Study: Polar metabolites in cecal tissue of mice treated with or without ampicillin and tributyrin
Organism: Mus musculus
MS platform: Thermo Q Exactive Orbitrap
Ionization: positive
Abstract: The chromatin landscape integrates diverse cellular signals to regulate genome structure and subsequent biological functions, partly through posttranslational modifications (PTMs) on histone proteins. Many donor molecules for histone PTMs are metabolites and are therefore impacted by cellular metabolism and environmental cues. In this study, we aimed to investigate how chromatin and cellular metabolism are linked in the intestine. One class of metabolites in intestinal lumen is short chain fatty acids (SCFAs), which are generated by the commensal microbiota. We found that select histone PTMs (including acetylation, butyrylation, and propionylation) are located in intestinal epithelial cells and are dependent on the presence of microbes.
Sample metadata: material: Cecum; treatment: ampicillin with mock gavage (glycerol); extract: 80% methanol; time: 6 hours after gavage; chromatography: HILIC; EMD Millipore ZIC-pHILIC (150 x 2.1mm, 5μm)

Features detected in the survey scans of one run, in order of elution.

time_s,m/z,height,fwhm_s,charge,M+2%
931,812.260,6.5e4,17,1,-
931,688.242,6.2e4,15,-,-
931,480.183,5.6e4,27,-,-
932,234.145,1.0e5,13,-,-
932,203.052,7.5e4,9,-,-
932,335.063,7.3e4,17,-,-
932,60.056,6.3e4,46,-,-
933,666.245,2.0e5,11,1,-
933,715.207,1.4e5,13,-,-
933,773.213,5.7e4,17,1,-
933,470.144,5.1e4,17,1,-
933,559.095,4.5e4,21,-,-
934,144.065,5.1e5,13,-,-
934,306.129,3.1e5,15,1,-
934,98.060,1.6e5,17,-,-
934,428.176,1.5e5,17,-,-
934,325.113,1.5e5,17,-,-
934,163.060,1.0e5,13,-,-
934,70.065,9.8e4,9,-,-
934,292.102,8.9e4,9,-,-
934,218.125,8.7e4,17,-,-
934,342.139,8.5e4,27,-,-
934,343.123,7.9e4,17,-,-
934,198.097,6.5e4,13,-,-
934,168.096,5.7e4,353,-,-
934,306.093,5.4e4,13,-,-
934,298.096,4.6e4,9,-,-
935,738.246,2.9e5,19,1,11
935,505.176,1.8e5,15,1,6
935,548.199,1.4e5,17,1,-
935,660.183,9.4e4,13,1,16
935,553.155,8.6e4,17,1,-
935,476.161,8.3e4,15,1,-
935,754.219,6.9e4,19,1,-
935,504.193,6.3e4,21,1,-
935,487.165,5.3e4,17,1,-
935,626.176,4.8e4,15,-,-
936,282.118,5.5e4,21,-,-
936,77.027,5.2e4,15,-,-
936,106.075,5.0e4,40,-,-
936,643.224,1.5e5,11,1,-
936,776.204,1.3e5,17,1,17
936,608.239,1.1e5,17,1,-
936,456.201,8.4e4,15,1,-
936,569.129,5.5e4,19,1,-
936,550.234,4.6e4,19,1,-
938,74.024,3.8e5,15,-,-
938,104.107,3.4e5,13,-,-
938,92.046,2.4e5,17,-,-
938,72.979,2.2e5,13,-,-
938,187.019,1.6e5,17,-,-
938,157.061,1.5e5,13,-,-
938,204.087,1.3e5,21,-,-
938,202.071,1.0e5,17,-,-
938,121.045,7.6e4,15,-,-
938,292.114,6.6e4,13,-,-
938,70.029,6.1e4,13,-,-
938,135.042,5.4e4,13,-,-
938,145.049,5.4e4,15,-,-
938,278.223,4.9e4,42,-,-
938,192.062,4.8e4,40,-,-
938,309.165,4.7e4,11,-,-
938,515.111,5.5e4,13,1,-
940,384.115,4.4e5,15,-,-
940,144.982,3.5e5,67,-,-
940,112.050,2.2e5,21,-,-
940,271.104,1.7e5,19,1,-
940,285.119,1.5e5,21,-,-
940,245.061,1.3e5,13,-,-
940,89.071,1.2e5,281,-,-
940,261.155,1.0e5,17,-,-
940,220.081,1.0e5,25,-,-
940,178.009,7.8e4,13,-,-
940,193.982,7.2e4,9,-,-
940,247.165,6.2e4,40,-,-
940,350.228,5.3e4,23,-,-
940,219.134,5.2e4,17,-,-
940,138.052,4.5e4,15,-,-
940,115.050,4.5e4,11,-,-
940,541.174,3.5e5,17,1,-
940,557.148,2.1e5,15,1,-
940,511.097,1.3e5,15,1,-
940,519.193,7.5e4,15,1,-
942,176.055,5.6e5,15,1,-
942,232.140,2.9e5,21,-,-
942,198.037,6.1e4,13,-,-
942,173.092,5.1e4,54,-,-
942,264.076,4.8e4,21,-,-
942,261.144,4.6e4,19,-,-
944,158.045,1.7e5,15,-,-
944,275.052,7.0e4,13,-,-
944,289.151,6.2e4,17,-,-
944,385.118,5.2e4,17,-,-
946,306.058,1.2e5,14,-,-
946,129.066,9.5e4,200,-,-
946,132.065,7.9e4,42,-,-
946,328.125,6.4e4,12,-,-
946,178.071,5.3e4,13,-,-
946,116.143,5.2e4,48,-,-
946,360.076,4.7e4,31,-,-
946,689.211,6.2e5,21,1,8
946,536.219,8.5e4,21,1,-
948,332.156,5.1e5,16,1,-
948,272.088,8.4e4,18,-,-
948,219.097,7.2e4,36,-,-
948,216.985,6.0e4,18,-,-
948,454.149,2.9e5,17,1,3
948,457.167,2.5e5,19,1,4
948,705.185,1.3e5,25,1,12
948,684.256,1.1e5,23,1,12
949,195.003,4.5e5,16,-,-
949,199.017,1.1e5,16,-,-
949,275.135,1.0e5,23,-,-
949,249.054,8.7e4,18,-,-
949,302.063,8.6e4,19,-,-
949,232.959,8.4e4,16,-,-
949,250.998,7.2e4,16,-,-
949,249.108,5.8e4,17,-,-
949,247.092,4.6e4,23,-,-
951,140.011,1.6e5,16,-,-
951,345.035,1.1e5,12,-,-
951,210.977,1.0e5,16,-,-
951,190.047,8.0e4,14,-,-
951,200.164,4.8e4,42,-,-
952,446.133,9.0e4,20,1,-
952,450.140,4.9e4,16,1,-
953,293.098,4.3e5,18,1,-
953,305.145,2.4e5,16,-,-
953,284.053,7.9e4,16,-,-
953,333.140,5.1e4,12,-,-
953,188.055,4.8e4,14,-,-
954,582.062,1.1e5,14,1,-
954,497.057,6.9e4,12,1,-
954,598.035,5.4e4,16,1,-
955,315.080,3.9e5,16,1,-
955,204.134,4.9e4,21,-,-
956,622.034,4.6e4,10,-,-
957,331.054,5.9e4,14,-,-
957,370.253,4.8e4,12,-,-
957,185.630,4.5e4,17,-,-
959,114.091,4.1e5,73,-,-
959,325.043,2.3e5,14,-,-
960,450.019,2.2e5,12,1,-
960,465.993,1.0e5,12,1,6
960,855.066,8.9e4,10,1,-
961,104.107,5.2e5,31,-,-
961,262.103,2.9e5,15,-,-
961,185.128,2.3e5,21,-,-
961,260.053,2.2e5,14,-,-
961,176.067,2.1e5,14,-,-
961,144.102,1.9e5,19,-,-
961,369.249,1.7e5,21,-,-
961,353.134,7.5e4,15,-,-
961,191.111,7.2e4,175,-,-
962,536.079,5.9e4,12,1,-
963,381.100,4.6e5,13,1,-
963,397.074,3.1e5,15,1,-
963,376.145,1.6e5,15,-,-
963,72.979,1.5e5,29,-,-
963,277.139,1.2e5,17,-,-
964,639.124,1.1e5,17,1,6
964,661.055,1.1e5,12,1,5
964,462.182,8.5e4,15,1,6
964,456.165,6.6e4,17,-,-
965,359.118,1.5e5,13,-,-
965,214.099,1.3e5,65,-,-
965,197.066,5.5e4,15,-,-
965,296.064,5.2e4,15,-,-
965,592.137,6.8e4,15,1,-
965,872.090,5.2e4,12,1,-
967,179.055,1.2e5,15,-,-
967,429.040,1.1e5,21,-,-
967,214.647,9.8e4,19,-,-
967,199.132,5.8e4,21,-,-
967,135.029,5.5e4,19,-,-
967,850.108,2.4e5,11,1,9
967,461.035,1.8e5,17,1,8
967,519.127,1.8e5,19,1,4
967,570.154,1.0e5,11,1,5
967,559.107,8.0e4,17,-,-
969,213.040,4.6e5,13,-,-
969,234.025,3.3e5,21,-,-
969,343.112,3.3e5,13,1,-
969,249.999,2.7e5,23,-,-
969,325.102,2.6e5,15,1,-
969,290.020,2.5e5,13,-,-
969,179.630,2.1e5,25,-,-
969,216.014,1.9e5,21,-,-
969,301.152,1.9e5,17,-,-
969,205.155,1.9e5,21,-,-
969,219.134,1.8e5,21,-,-
969,395.109,1.4e5,15,-,-
969,297.101,1.1e5,17,-,-
969,194.032,1.1e5,15,-,-
969,195.088,8.3e4,128,-,-
969,405.068,8.1e4,9,-,-
969,315.106,7.8e4,15,-,-
969,122.995,6.0e4,11,-,-
969,845.150,4.8e5,11,1,6
969,445.061,4.4e5,17,1,3
